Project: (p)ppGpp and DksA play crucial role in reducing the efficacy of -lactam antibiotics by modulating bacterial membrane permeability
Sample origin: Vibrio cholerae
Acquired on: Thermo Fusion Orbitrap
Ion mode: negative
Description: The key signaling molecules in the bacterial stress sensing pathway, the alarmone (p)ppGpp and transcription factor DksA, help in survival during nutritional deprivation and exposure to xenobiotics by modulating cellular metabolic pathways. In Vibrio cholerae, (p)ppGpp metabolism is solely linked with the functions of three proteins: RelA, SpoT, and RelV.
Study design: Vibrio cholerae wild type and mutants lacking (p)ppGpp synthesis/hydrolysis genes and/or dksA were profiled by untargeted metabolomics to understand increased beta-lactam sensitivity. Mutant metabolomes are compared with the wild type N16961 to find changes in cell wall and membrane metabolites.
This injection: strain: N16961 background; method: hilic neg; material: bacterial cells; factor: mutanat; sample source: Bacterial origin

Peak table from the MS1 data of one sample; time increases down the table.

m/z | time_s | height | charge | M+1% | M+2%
218.941 | 131 | 3.9e4 | - | - | -
730.003 | 131 | 3.4e4 | - | - | -
658.001 | 131 | 2.9e4 | - | - | -
835.510 | 131 | 2.9e4 | - | - | -
660.663 | 131 | 2.8e4 | - | - | -
730.669 | 131 | 2.6e4 | - | - | -
479.992 | 131 | 2.1e4 | - | - | -
802.671 | 131 | 2.1e4 | - | - | -
642.330 | 131 | 2.1e4 | - | - | -
463.655 | 131 | 1.8e4 | - | - | -
977.352 | 131 | 1.7e4 | - | - | -
821.004 | 131 | 1.7e4 | - | - | -
446.653 | 131 | 1.6e4 | - | - | -
568.997 | 131 | 1.6e4 | - | - | -
679.662 | 131 | 1.6e4 | - | - | -
518.656 | 131 | 1.6e4 | 3 | 57 | -
948.008 | 131 | 1.6e4 | - | - | -
427.654 | 131 | 1.5e4 | - | - | -
384.483 | 131 | 1.5e4 | - | - | -
946.676 | 131 | 1.5e4 | 3 | 164 | -
925.680 | 131 | 1.5e4 | - | - | -
501.654 | 131 | 1.5e4 | - | - | -
554.657 | 131 | 1.4e4 | - | - | -
542.495 | 131 | 1.3e4 | - | - | -
661.995 | 131 | 1.2e4 | - | - | -
543.493 | 131 | 1.2e4 | - | - | -
447.319 | 131 | 1.1e4 | - | - | -
680.328 | 131 | 1.1e4 | - | - | -
731.501 | 131 | 1.0e4 | - | - | -
976.686 | 131 | 1.0e4 | - | - | -
804.669 | 131 | 1.0e4 | - | - | -
218.903 | 131 | 8.4e3 | - | - | -
943.264 | 131 | 8.4e3 | 2 | 147 | -
980.680 | 132 | 4.5e4 | - | - | -
697.330 | 132 | 4.1e4 | - | - | -
873.342 | 132 | 3.8e4 | - | - | -
500.322 | 132 | 3.8e4 | - | - | -
784.338 | 132 | 3.8e4 | - | - | -
327.486 | 132 | 3.7e4 | - | - | -
659.332 | 132 | 3.4e4 | - | - | -
767.335 | 132 | 3.1e4 | - | - | -
408.988 | 132 | 2.7e4 | 3 | 57 | -
489.491 | 132 | 2.6e4 | - | - | -
692.005 | 132 | 2.5e4 | - | - | -
437.486 | 132 | 2.2e4 | - | - | -
768.667 | 132 | 2.0e4 | - | - | -
515.327 | 132 | 1.9e4 | - | - | -
640.333 | 132 | 1.8e4 | - | - | -
800.008 | 132 | 1.8e4 | - | - | -
488.493 | 132 | 1.8e4 | - | - | -
931.761 | 132 | 1.7e4 | - | - | -
890.011 | 132 | 1.6e4 | 2 | 116 | -
587.329 | 132 | 1.6e4 | - | - | -
701.644 | 132 | 1.6e4 | - | - | -
820.339 | 132 | 1.5e4 | - | - | -
487.494 | 132 | 1.5e4 | - | - | -
657.335 | 132 | 1.4e4 | - | - | -
819.008 | 132 | 1.4e4 | - | - | -
513.996 | 132 | 1.4e4 | - | - | -
930.263 | 132 | 1.4e4 | - | - | -
643.661 | 132 | 1.3e4 | - | - | -
876.760 | 132 | 1.3e4 | - | - | -
924.349 | 132 | 1.2e4 | - | - | -
405.992 | 132 | 1.2e4 | - | - | -
733.332 | 132 | 1.1e4 | - | - | -
424.247 | 132 | 1.1e4 | - | - | -
842.320 | 132 | 1.0e4 | - | - | -
949.246 | 132 | 9.5e3 | - | - | -
163.040 | 132 | 8.1e3 | - | - | -
108.920 | 134 | 5.5e4 | - | - | -
356.983 | 134 | 5.4e4 | - | - | -
106.923 | 134 | 5.4e4 | - | - | -
248.979 | 134 | 5.3e4 | - | - | -
96.987 | 134 | 5.2e4 | - | - | -
354.986 | 134 | 5.2e4 | - | - | -
407.989 | 134 | 5.1e4 | - | - | -
460.993 | 134 | 4.9e4 | - | - | -
980.014 | 134 | 4.8e4 | - | - | -
979.348 | 134 | 4.5e4 | - | - | -
355.985 | 134 | 4.3e4 | - | - | -
331.480 | 134 | 4.0e4 | - | - | -
839.504 | 134 | 3.8e4 | - | - | -
785.004 | 134 | 3.7e4 | - | - | -
982.011 | 134 | 3.6e4 | - | - | -
692.670 | 134 | 3.5e4 | 1 | 32 | -
461.991 | 134 | 3.4e4 | 3 | 62 | -
783.672 | 134 | 3.4e4 | - | - | -
658.666 | 134 | 3.4e4 | - | - | -
500.988 | 134 | 3.3e4 | - | - | -
840.669 | 134 | 3.1e4 | 3 | 79 | -
659.998 | 134 | 3.1e4 | - | - | -
436.488 | 134 | 3.1e4 | - | - | -
552.660 | 134 | 3.0e4 | - | - | -
250.977 | 134 | 3.0e4 | - | - | -
551.994 | 134 | 3.0e4 | - | - | -
834.013 | 134 | 3.0e4 | - | - | -
496.994 | 134 | 2.9e4 | - | - | -
978.683 | 134 | 2.9e4 | - | - | -
785.669 | 134 | 2.8e4 | - | - | -
246.982 | 134 | 2.8e4 | - | - | -
302.981 | 134 | 2.8e4 | - | - | -
874.007 | 134 | 2.7e4 | - | - | -
382.486 | 134 | 2.7e4 | - | - | -
978.017 | 134 | 2.7e4 | 1 | 43 | -
516.658 | 134 | 2.6e4 | - | - | -
675.668 | 134 | 2.6e4 | - | - | -
874.674 | 134 | 2.6e4 | - | - | -
872.676 | 134 | 2.6e4 | - | - | -
383.485 | 134 | 2.6e4 | - | - | -
199.970 | 134 | 2.5e4 | - | - | -
927.010 | 134 | 2.5e4 | - | - | -
490.490 | 134 | 2.5e4 | - | - | -
553.325 | 134 | 2.5e4 | - | - | -
764.673 | 134 | 2.5e4 | - | - | -
357.982 | 134 | 2.4e4 | - | - | -
91.967 | 134 | 2.4e4 | - | - | -
365.247 | 134 | 2.4e4 | - | - | -
661.329 | 134 | 2.2e4 | - | - | -
466.984 | 134 | 2.2e4 | - | - | -
358.980 | 134 | 2.2e4 | - | - | -
299.986 | 134 | 2.2e4 | - | - | -
802.005 | 134 | 2.2e4 | - | - | -
412.219 | 134 | 2.2e4 | - | - | -
801.340 | 134 | 2.2e4 | - | - | -
445.322 | 134 | 2.1e4 | - | - | -
275.481 | 134 | 2.1e4 | - | - | -
605.663 | 134 | 2.1e4 | - | - | -
426.988 | 134 | 1.9e4 | - | - | -
642.996 | 134 | 1.9e4 | - | - | -
781.675 | 134 | 1.9e4 | - | - | -
606.329 | 134 | 1.9e4 | - | - | -
482.654 | 134 | 1.8e4 | - | - | -
434.491 | 134 | 1.8e4 | - | - | -
110.917 | 134 | 1.8e4 | - | - | -
702.310 | 134 | 1.8e4 | - | - | -
623.996 | 134 | 1.7e4 | - | - | -
698.662 | 134 | 1.7e4 | - | - | -
983.343 | 134 | 1.7e4 | - | - | -
127.017 | 134 | 1.6e4 | - | - | -
764.007 | 134 | 1.6e4 | - | - | -
553.991 | 134 | 1.6e4 | - | - | -
944.678 | 134 | 1.6e4 | - | - | -
332.479 | 134 | 1.5e4 | - | - | -
479.326 | 134 | 1.5e4 | - | - | -
146.967 | 134 | 1.5e4 | - | - | -
836.259 | 134 | 1.5e4 | 2 | 122 | -
843.652 | 134 | 1.5e4 | - | - | -
291.210 | 134 | 1.5e4 | - | - | -
732.666 | 134 | 1.5e4 | - | - | -
749.002 | 134 | 1.4e4 | - | - | -
834.511 | 134 | 1.4e4 | - | - | -
728.672 | 134 | 1.4e4 | - | - | -
945.345 | 134 | 1.4e4 | - | - | -
304.978 | 134 | 1.4e4 | - | - | -
876.005 | 134 | 1.4e4 | - | - | -
352.989 | 134 | 1.4e4 | - | - | -
945.261 | 134 | 1.3e4 | 2 | 101 | -
586.664 | 134 | 1.3e4 | - | - | -
319.241 | 134 | 1.2e4 | - | - | -
656.669 | 134 | 1.2e4 | - | - | -
943.348 | 134 | 1.2e4 | - | - | -
918.511 | 134 | 1.0e4 | - | - | -
691.339 | 134 | 1.0e4 | - | - | -
749.668 | 134 | 9.9e3 | - | - | -
942.682 | 134 | 9.3e3 | - | - | -
589.992 | 134 | 9.2e3 | - | - | -
676.334 | 136 | 4.3e4 | - | - | -
517.990 | 136 | 4.2e4 | 1 | 22 | 30
497.659 | 136 | 4.1e4 | - | - | -
981.346 | 136 | 3.7e4 | - | - | -
677.000 | 136 | 3.4e4 | - | - | -
766.004 | 136 | 3.4e4 | - | - | -
765.338 | 136 | 3.2e4 | - | - | -
481.323 | 136 | 3.1e4 | - | - | -
982.677 | 136 | 3.1e4 | - | - | -
480.657 | 136 | 2.8e4 | - | - | -
678.997 | 136 | 2.4e4 | - | - | -
381.488 | 136 | 2.4e4 | - | - | -
729.337 | 136 | 2.3e4 | - | - | -
942.515 | 136 | 2.3e4 | 2 | 148 | -
517.324 | 136 | 2.3e4 | - | - | -
305.977 | 136 | 2.2e4 | - | - | -
641.664 | 136 | 2.1e4 | - | - | -
276.480 | 136 | 2.0e4 | - | - | -
445.988 | 136 | 2.0e4 | - | - | -
464.321 | 136 | 1.9e4 | - | - | -
491.488 | 136 | 1.8e4 | - | - | -
838.340 | 136 | 1.7e4 | - | - | -
587.995 | 136 | 1.6e4 | - | - | -
639.667 | 136 | 1.5e4 | - | - | -
947.508 | 136 | 1.5e4 | - | - | -
438.485 | 136 | 1.5e4 | - | - | -
700.978 | 136 | 1.5e4 | - | - | -
549.997 | 136 | 1.4e4 | - | - | -
492.487 | 136 | 1.4e4 | - | - | -
353.987 | 136 | 1.4e4 | - | - | -
784.005 | 136 | 1.3e4 | - | - | -
607.660 | 136 | 1.3e4 | - | - | -
413.980 | 136 | 1.3e4 | - | - | -
731.002 | 136 | 1.2e4 | 3 | 204 | -
214.908 | 136 | 1.2e4 | - | - | -
129.019 | 138 | 3.5e4 | - | - | -
144.066 | 138 | 2.7e4 | - | - | -
82.954 | 138 | 9.7e3 | - | - | -
142.051 | 140 | 5.0e4 | - | - | -
158.082 | 140 | 5.0e4 | - | - | -
98.025 | 140 | 4.8e4 | - | - | -
73.029 | 140 | 4.3e4 | - | - | -
173.082 | 140 | 3.7e4 | - | - | -
159.066 | 140 | 3.1e4 | - | - | -
131.071 | 140 | 2.6e4 | - | - | -
83.025 | 140 | 2.6e4 | - | - | -
229.999 | 140 | 2.1e4 | - | - | -
130.051 | 140 | 2.1e4 | - | - | -
112.999 | 140 | 2.0e4 | - | - | -
215.129 | 140 | 1.8e4 | - | - | -
693.471 | 140 | 1.4e4 | - | - | -
172.098 | 140 | 1.3e4 | - | - | -
393.278 | 140 | 1.2e4 | - | - | -
201.077 | 140 | 1.1e4 | - | - | -
199.134 | 140 | 1.0e4 | - | - | -
183.103 | 140 | 7.4e3 | - | - | -
88.004 | 141 | 5.4e4 | - | - | -
158.939 | 141 | 5.1e4 | - | - | -
144.030 | 141 | 5.0e4 | - | - | -
717.472 | 141 | 4.8e4 | 1 | 35 | -
143.071 | 141 | 4.4e4 | - | - | -
144.870 | 141 | 4.3e4 | - | - | -
146.867 | 141 | 4.2e4 | - | - | -
201.113 | 141 | 3.8e4 | - | - | -
269.212 | 141 | 3.3e4 | 1 | 22 | -
241.120 | 141 | 3.2e4 | - | - | -
128.892 | 141 | 2.8e4 | - | - | -
130.889 | 141 | 2.8e4 | - | - | -
132.868 | 141 | 2.3e4 | - | - | -
171.043 | 141 | 2.3e4 | - | - | -
145.087 | 141 | 1.7e4 | - | - | -
141.019 | 141 | 1.7e4 | - | - | -
185.118 | 141 | 1.6e4 | - | - | -
185.082 | 141 | 1.4e4 | - | - | -
112.040 | 141 | 1.2e4 | - | - | -
197.013 | 141 | 1.2e4 | - | - | -
159.103 | 141 | 1.1e4 | - | - | -
100.004 | 141 | 1.1e4 | - | - | -
181.014 | 141 | 1.0e4 | - | - | -
176.843 | 141 | 9.4e3 | - | - | -
660.461 | 141 | 9.0e3 | - | - | -
169.087 | 141 | 8.3e3 | - | - | -
221.971 | 141 | 7.8e3 | - | - | -
71.014 | 143 | 4.3e4 | - | - | -
166.835 | 143 | 4.2e4 | - | - | -
157.087 | 143 | 4.0e4 | - | - | -
190.018 | 143 | 4.0e4 | - | - | -
171.103 | 143 | 3.8e4 | - | - | -
170.024 | 143 | 3.3e4 | - | - | -
166.836 | 143 | 3.3e4 | - | - | -
151.061 | 143 | 3.1e4 | - | - | -
222.968 | 143 | 2.7e4 | - | - | -
132.900 | 143 | 2.6e4 | - | - | -
149.061 | 143 | 2.4e4 | - | - | -
177.040 | 143 | 2.0e4 | - | - | -
168.832 | 143 | 1.9e4 | - | - | -
166.984 | 143 | 1.9e4 | - | - | -
96.922 | 143 | 1.9e4 | - | - | -
115.921 | 143 | 1.8e4 | - | - | -
736.410 | 143 | 1.5e4 | - | - | -
282.252 | 143 | 1.3e4 | - | - | -
202.960 | 143 | 1.3e4 | - | - | -
187.061 | 143 | 1.3e4 | - | - | -
297.244 | 143 | 1.2e4 | - | - | -
172.021 | 143 | 1.1e4 | - | - | -
184.038 | 143 | 1.1e4 | - | - | -
292.071 | 143 | 1.0e4 | - | - | -
192.959 | 143 | 8.9e3 | - | - | -
325.092 | 143 | 8.5e3 | - | - | -
159.030 | 143 | 8.2e3 | - | - | -
155.071 | 143 | 7.4e3 | - | - | -
110.025 | 143 | 7.4e3 | - | - | -
259.095 | 143 | 6.7e3 | - | - | -
173.118 | 143 | 6.7e3 | - | - | -
665.486 | 143 | 5.1e3 | - | - | -
336.692 | 145 | 3.8e4 | - | - | -
186.828 | 145 | 2.9e4 | - | - | -
242.790 | 145 | 2.7e4 | - | - | -
484.557 | 145 | 2.7e4 | - | - | -
136.028 | 145 | 2.4e4 | - | - | -
123.022 | 145 | 2.1e4 | - | - | -
168.858 | 145 | 2.1e4 | - | - | -
137.892 | 145 | 2.1e4 | - | - | -
166.860 | 145 | 2.0e4 | - | - | -
262.759 | 145 | 1.7e4 | - | - | -
232.976 | 145 | 1.4e4 | - | - | -
158.847 | 145 | 1.4e4 | - | - | -
143.035 | 145 | 1.3e4 | - | - | -
161.842 | 145 | 1.2e4 | - | - | -
338.689 | 145 | 1.1e4 | - | - | -
130.996 | 145 | 1.1e4 | - | - | -
150.980 | 145 | 1.1e4 | - | - | -
246.938 | 145 | 9.3e3 | - | - | -
225.186 | 145 | 9.0e3 | - | - | -
173.040 | 145 | 7.1e3 | - | - | -
155.911 | 145 | 7.1e3 | - | - | -
114.934 | 145 | 6.6e3 | - | - | -
318.873 | 147 | 5.2e4 | - | - | -
284.894 | 147 | 4.9e4 | - | - | -
229.156 | 147 | 4.6e4 | - | - | -
406.630 | 147 | 4.1e4 | - | - | -
220.002 | 147 | 4.1e4 | - | - | -
408.627 | 147 | 4.0e4 | - | - | -
304.896 | 147 | 3.7e4 | - | - | -
302.899 | 147 | 3.7e4 | - | - | -
153.868 | 147 | 3.5e4 | - | - | -
231.045 | 147 | 3.2e4 | - | - | -
266.923 | 147 | 2.9e4 | - | - | -
314.726 | 147 | 2.7e4 | - | - | -
92.025 | 147 | 2.6e4 | - | - | -
410.624 | 147 | 2.5e4 | - | - | -
322.868 | 147 | 2.4e4 | - | - | -
268.920 | 147 | 2.0e4 | - | - | -
257.114 | 147 | 1.5e4 | - | - | -
284.063 | 147 | 1.5e4 | - | - | -
117.929 | 147 | 1.5e4 | - | - | -
286.925 | 147 | 1.4e4 | - | - | -
244.941 | 147 | 1.4e4 | - | - | -
542.515 | 147 | 1.2e4 | - | - | -
128.999 | 147 | 1.2e4 | - | - | -
286.891 | 147 | 1.2e4 | - | - | -
185.057 | 147 | 1.1e4 | - | - | -
489.661 | 147 | 1.0e4 | - | - | -
148.061 | 147 | 7.1e3 | - | - | -
738.407 | 147 | 6.5e3 | - | - | -
161.045 | 148 | 5.1e4 | - | - | -
218.983 | 148 | 4.4e4 | - | - | -
281.088 | 148 | 3.2e4 | - | - | -
195.087 | 148 | 2.6e4 | - | - | -
181.027 | 148 | 2.5e4 | - | - | -
243.028 | 148 | 2.3e4 | - | - | -
390.656 | 148 | 2.2e4 | - | - | -
99.045 | 148 | 2.0e4 | - | - | -
155.866 | 148 | 1.8e4 | - | - | -
554.495 | 148 | 1.6e4 | - | - | -
486.554 | 148 | 1.5e4 | - | - | -
300.193 | 148 | 1.4e4 | - | - | -
245.151 | 148 | 1.4e4 | - | - | -
478.565 | 148 | 1.3e4 | - | - | -
244.787 | 148 | 1.3e4 | - | - | -
83.050 | 148 | 1.2e4 | - | - | -
184.061 | 148 | 1.2e4 | - | - | -
690.381 | 148 | 1.1e4 | - | - | -
203.056 | 148 | 9.4e3 | - | - | -
264.073 | 148 | 8.2e3 | - | - | -
240.065 | 148 | 7.8e3 | - | - | -
83.014 | 148 | 6.7e3 | - | - | -
217.003 | 150 | 5.1e4 | - | - | -
316.723 | 150 | 4.3e4 | - | - | -
254.935 | 150 | 4.1e4 | - | - | -
221.067 | 150 | 4.0e4 | - | - | -
482.559 | 150 | 3.8e4 | - | - | -
404.632 | 150 | 2.1e4 | - | - | -
392.653 | 150 | 2.0e4 | - | - | -
556.492 | 150 | 2.0e4 | - | - | -
240.793 | 150 | 1.8e4 | - | - | -
234.976 | 150 | 1.5e4 | - | - | -
288.922 | 150 | 1.3e4 | - | - | -
232.083 | 150 | 1.3e4 | - | - | -
127.015 | 150 | 1.2e4 | - | - | -
614.451 | 150 | 1.1e4 | - | - | -
394.650 | 150 | 1.0e4 | - | - | -
487.664 | 150 | 9.0e3 | - | - | -
172.061 | 150 | 7.7e3 | - | - | -
639.524 | 150 | 6.9e3 | - | - | -
702.360 | 150 | 5.7e3 | - | - | -
563.594 | 150 | 4.7e3 | - | - | -
199.805 | 152 | 4.2e4 | - | - | -
464.588 | 152 | 1.8e4 | - | - | -
147.030 | 152 | 1.0e4 | - | - | -
232.119 | 152 | 9.5e3 | - | - | -
160.061 | 152 | 9.4e3 | - | - | -
175.098 | 152 | 8.2e3 | - | - | -
164.954 | 154 | 5.2e4 | - | - | -
172.986 | 154 | 4.2e4 | - | - | -
125.001 | 154 | 4.2e4 | - | - | -
146.983 | 154 | 4.1e4 | - | - | -
201.038 | 154 | 3.8e4 | - | - | -
187.042 | 154 | 3.5e4 | - | - | -
311.099 | 154 | 2.7e4 | - | - | -
155.046 | 154 | 1.7e4 | - | - | -
126.998 | 154 | 1.6e4 | - | - | -
213.889 | 154 | 1.5e4 | - | - | -
312.820 | 154 | 1.4e4 | - | - | -
148.980 | 154 | 1.2e4 | - | - | -
386.752 | 154 | 1.1e4 | - | - | -
186.077 | 154 | 7.9e3 | - | - | -
225.063 | 154 | 7.5e3 | - | - | -
193.816 | 154 | 5.6e3 | - | - | -
221.843 | 154 | 5.3e3 | - | - | -
374.245 | 155 | 3.6e4 | - | - | -
318.720 | 155 | 3.2e4 | - | - | -
149.045 | 155 | 2.0e4 | - | - | -
263.081 | 155 | 1.8e4 | - | - | -
